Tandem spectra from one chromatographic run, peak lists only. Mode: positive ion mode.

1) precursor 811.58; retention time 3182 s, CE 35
736.61:100,680.62:31,679.86:23,737.57:20,801.84:16,788.58:12,722.58:11,787.85:10,793.36:6,666.53:6,437.95:5,665.79:5,794.14:4,727.81:4,723.53:3,789.50:3,439.28:2

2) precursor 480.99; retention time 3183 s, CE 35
439.94:100,440.98:17,457.52:15,438.97:11,437.94:9,456.64:4,458.52:3

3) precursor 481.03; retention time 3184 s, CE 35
440.02:100,440.98:14,457.58:14,439.05:12,456.73:4,438.05:3,458.67:2

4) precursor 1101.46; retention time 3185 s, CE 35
665.34:100,1043.41:36,1083.58:23,647.37:21,485.37:12,892.42:11,607.36:9,486.32:9,666.25:9,891.63:7,1084.70:6,339.40:4,504.33:4,648.39:4,745.38:4,834.39:4,632.36:4,859.33:4,536.29:3,598.39:3,1044.52:3,988.46:3,970.50:3,391.27:2,514.35:2

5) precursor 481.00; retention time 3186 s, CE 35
439.97:100,457.61:14,440.99:14,438.97:12,456.72:5,437.97:3

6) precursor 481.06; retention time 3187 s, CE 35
440.01:100,440.98:17,457.52:16,438.98:12,456.68:5,458.57:3

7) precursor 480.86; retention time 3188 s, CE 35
439.96:100,437.97:36,441.00:19,457.62:15,438.97:12,456.64:6,455.51:5,458.59:2

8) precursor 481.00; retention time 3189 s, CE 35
439.96:100,441.10:16,457.52:16,438.99:13,437.93:3,456.85:2,456.17:2,458.49:2

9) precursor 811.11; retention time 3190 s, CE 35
736.55:100,680.10:50,737.46:26,788.14:21,680.98:11,666.06:10,793.10:8,438.06:7,723.17:7,722.32:6,801.94:6,788.89:4,308.34:4,727.54:4,794.04:3,738.50:3,801.30:2,538.25:2

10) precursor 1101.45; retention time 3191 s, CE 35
665.28:100,1043.36:37,1083.53:22,647.30:20,892.36:14,485.38:13,666.23:10,486.32:9,607.30:8,1084.54:6,891.40:5,339.23:5,632.33:4,834.43:4,648.29:4,504.38:3,745.35:3,536.25:3,988.36:3,859.38:3,970.45:3,514.27:2,598.32:2,391.33:2,1044.43:2

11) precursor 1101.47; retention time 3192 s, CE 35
665.28:100,1043.41:38,1083.60:23,666.27:23,647.35:22,485.37:13,892.41:11,607.34:11,1084.69:9,486.36:9,891.64:7,648.41:6,1044.47:5,745.33:5,339.23:4,859.36:4,834.51:4,632.20:4,504.30:3,970.42:3,391.30:3,514.28:3,598.45:2,536.38:2,988.32:2

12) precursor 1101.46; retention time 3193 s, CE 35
665.26:100,1043.36:35,1083.54:21,647.31:20,892.32:13,485.33:11,666.27:11,607.30:9,486.28:9,1084.69:7,339.28:5,891.29:5,504.35:4,632.37:4,648.44:4,859.38:4,745.30:4,834.34:3,970.38:3,988.44:3,536.26:3,514.31:3,391.36:2,598.42:2

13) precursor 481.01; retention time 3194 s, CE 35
440.14:100,438.32:95,439.38:23,457.52:17,455.61:11,456.73:4,441.02:4

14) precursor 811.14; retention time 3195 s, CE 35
737.05:100,736.38:91,680.06:53,680.85:23,722.61:23,788.59:18,787.84:13,793.94:13,666.72:13,801.98:10,665.84:10,727.79:8,793.17:8,737.96:7,723.51:7,438.09:6,456.09:6,671.39:5,681.49:4,555.29:3,714.53:3,308.31:3,439.29:3,626.42:3,531.92:2,683.92:2

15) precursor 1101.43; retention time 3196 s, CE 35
665.22:100,1043.41:37,1083.56:24,647.28:22,666.35:16,892.33:15,485.31:13,486.24:9,607.25:8,1084.59:7,891.41:7,339.22:5,504.30:5,648.31:5,745.38:5,632.28:5,859.31:4,1044.55:4,834.33:3,514.29:3,988.49:3,391.23:3,598.40:3,970.46:3,536.38:2,372.17:2

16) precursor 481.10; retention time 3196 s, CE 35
439.99:100,457.46:18,441.00:16,438.98:12,456.28:2,438.08:2

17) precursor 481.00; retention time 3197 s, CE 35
440.12:100,438.31:99,439.42:28,457.51:18,455.67:11,456.74:5,440.98:3

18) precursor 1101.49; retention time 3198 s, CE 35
665.27:100,1043.40:37,666.35:25,1083.52:22,647.30:21,892.37:14,485.27:14,486.27:11,1084.63:10,607.42:9,1044.39:8,339.20:6,891.53:6,648.29:6,834.40:5,632.31:4,859.41:4,745.36:4,536.26:3,504.25:3,988.33:3,514.26:3,598.28:2,971.44:2,357.17:2,893.35:2,391.30:2

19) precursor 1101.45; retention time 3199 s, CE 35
665.26:100,1043.34:36,1083.52:24,647.33:20,485.34:14,892.36:12,607.32:9,666.32:9,486.32:9,891.51:7,1084.58:6,834.32:5,339.26:5,632.35:4,504.29:4,648.40:4,745.37:4,859.34:3,988.53:3,598.40:3,536.40:3,514.26:3,970.44:2,391.43:2,1044.38:2,874.47:2

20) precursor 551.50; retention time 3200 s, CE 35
324.25:100,325.30:24,542.48:15,495.48:15,541.37:13,494.48:12,211.24:11,524.73:10,437.34:9,528.23:8,533.16:8,210.54:6,310.16:6,195.42:6,470.23:6,477.93:5,486.01:5,508.05:5,326.13:5,468.59:5,500.69:4,504.17:4,469.41:4,487.44:4,488.50:4,526.69:3,503.34:3,396.21:3,502.67:3,414.46:3,311.86:2,328.25:2,511.79:2

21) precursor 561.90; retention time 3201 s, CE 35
474.56:100,475.58:67,512.57:11,465.33:10,466.25:7,511.82:6,533.59:3,506.12:3,506.94:3,550.00:3,546.25:2,549.37:2,469.77:2,468.79:2,550.82:2,513.35:2

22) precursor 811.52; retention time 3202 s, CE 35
736.34:100,737.11:99,680.08:68,788.05:27,666.12:18,801.78:17,681.10:15,438.10:14,722.58:13,793.55:11,788.94:7,727.99:7,308.31:5,723.63:4,802.49:4,792.68:3,738.53:3,555.40:3,794.40:3,729.01:3,538.23:3,343.92:2,764.10:2,439.18:2,455.76:2,682.38:2,667.01:2

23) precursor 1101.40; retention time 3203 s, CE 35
665.29:100,1043.37:40,1083.55:25,666.29:23,647.34:22,485.32:14,892.36:12,607.29:10,1084.56:9,486.34:9,648.44:6,339.29:6,834.37:6,891.57:5,1044.51:5,504.35:4,632.35:4,859.44:4,970.36:3,745.32:3,514.38:3,536.35:3,598.43:3,391.38:3

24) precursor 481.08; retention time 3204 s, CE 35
440.01:100,439.21:20,440.99:17,457.58:13,456.87:6,458.62:2

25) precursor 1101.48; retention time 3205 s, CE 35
665.32:100,1043.38:36,1083.54:25,666.40:23,647.35:18,892.47:13,485.36:11,1084.70:10,486.27:9,607.32:8,648.44:7,891.63:6,834.42:6,504.29:5,1044.40:5,632.20:5,745.37:4,339.26:4,859.32:3,598.42:3,988.38:3,514.35:3,536.25:3,970.42:2,608.43:2,391.32:2

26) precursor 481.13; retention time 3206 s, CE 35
440.01:100,457.42:18,440.96:15,439.05:12

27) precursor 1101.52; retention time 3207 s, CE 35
665.28:100,666.32:30,1043.35:28,1083.51:24,647.17:17,892.38:12,1044.52:12,485.28:12,607.42:11,1084.51:9,486.23:8,648.17:6,632.31:5,988.43:4,891.49:4,745.28:4,835.42:4,339.23:4,504.29:3,893.35:3,536.23:3,859.26:3,970.54:3,834.31:2,746.41:2,357.24:2,487.26:2

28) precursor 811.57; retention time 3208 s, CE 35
736.62:100,680.00:37,737.52:22,788.16:15,801.91:15,680.99:10,666.00:9,438.05:8,793.17:7,723.01:6,722.30:4,456.23:4,794.02:3,789.10:3,666.99:3,308.26:2,727.67:2,439.35:2,738.48:2

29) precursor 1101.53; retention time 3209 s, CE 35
665.30:100,1043.40:35,1083.53:24,647.36:21,666.28:14,485.34:13,892.37:11,607.31:9,486.29:9,1084.61:8,891.53:6,339.28:5,834.32:4,648.39:4,632.36:4,859.35:4,504.29:4,745.30:4,536.30:3,1044.51:3,391.35:3,988.42:3,598.33:2,970.44:2

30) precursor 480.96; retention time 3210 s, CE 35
439.96:100,457.54:17,441.11:15,438.96:14,437.93:7,456.51:4,458.54:3

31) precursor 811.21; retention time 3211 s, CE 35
737.14:100,736.37:96,680.12:67,788.07:22,722.63:21,666.17:17,801.72:12,681.09:11,438.05:11,789.08:9,793.17:9,728.07:6,723.64:6,794.03:5,308.30:3,667.16:3,802.53:3,538.29:3,795.19:3,671.30:3,533.46:2,439.16:2,456.34:2,780.36:2,555.35:2

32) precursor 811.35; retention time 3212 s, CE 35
736.59:100,680.07:38,737.56:20,788.14:18,665.87:7,438.05:5,793.25:5,801.76:5,666.56:5,723.06:5,680.93:4,722.36:4,794.09:4,789.08:4,681.67:3,308.30:3,727.89:3,439.22:2,456.28:2

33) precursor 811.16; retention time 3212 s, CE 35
736.59:100,680.03:37,737.54:23,788.05:12,666.04:11,680.99:9,723.08:8,793.15:6,801.77:6,722.35:5,438.06:5,788.87:4,308.22:3,727.59:3,793.85:3,555.30:3,538.43:3,456.33:3,789.53:2,794.55:2,666.97:2

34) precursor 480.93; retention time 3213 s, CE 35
440.00:100,438.02:30,441.07:17,457.63:16,439.18:15,455.56:6,456.76:4

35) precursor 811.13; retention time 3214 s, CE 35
737.07:100,736.40:87,680.08:68,788.10:23,722.66:16,666.09:16,680.99:15,438.07:12,793.12:10,801.73:8,789.04:8,728.11:7,723.56:5,793.82:5,666.97:4,794.70:3,308.26:3,456.37:3,439.17:2,555.35:2,780.28:2

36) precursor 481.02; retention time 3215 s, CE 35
439.96:100,441.10:17,457.61:14,438.98:12,456.86:5,458.68:2

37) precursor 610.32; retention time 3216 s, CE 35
448.20:100,397.18:91,398.23:30,577.28:20,449.23:18,436.18:11,195.09:11,365.18:9,368.24:9,236.30:8,366.30:7,578.29:7,450.56:5,224.18:5,380.21:5,434.03:5,399.41:4,334.42:4,174.16:4,437.08:3,413.28:3,336.35:3,255.39:2,369.29:2,340.25:2

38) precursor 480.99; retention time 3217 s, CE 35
440.00:100,440.98:14,438.04:14,457.63:13,438.98:11,456.88:4,455.64:2

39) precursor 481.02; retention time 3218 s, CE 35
439.92:100,457.39:19,440.95:16,438.96:13,458.67:2,438.02:2

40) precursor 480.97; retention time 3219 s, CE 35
440.01:100,438.04:46,441.00:13,457.61:13,439.06:10,455.68:6,456.76:4

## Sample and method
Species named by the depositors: Lotus japonicus
Mass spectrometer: LTQ-FT (Thermo Fisher Scientific)
This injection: organism: Lotus japonicus; tissue: stem; ecotype: MG-20
Title: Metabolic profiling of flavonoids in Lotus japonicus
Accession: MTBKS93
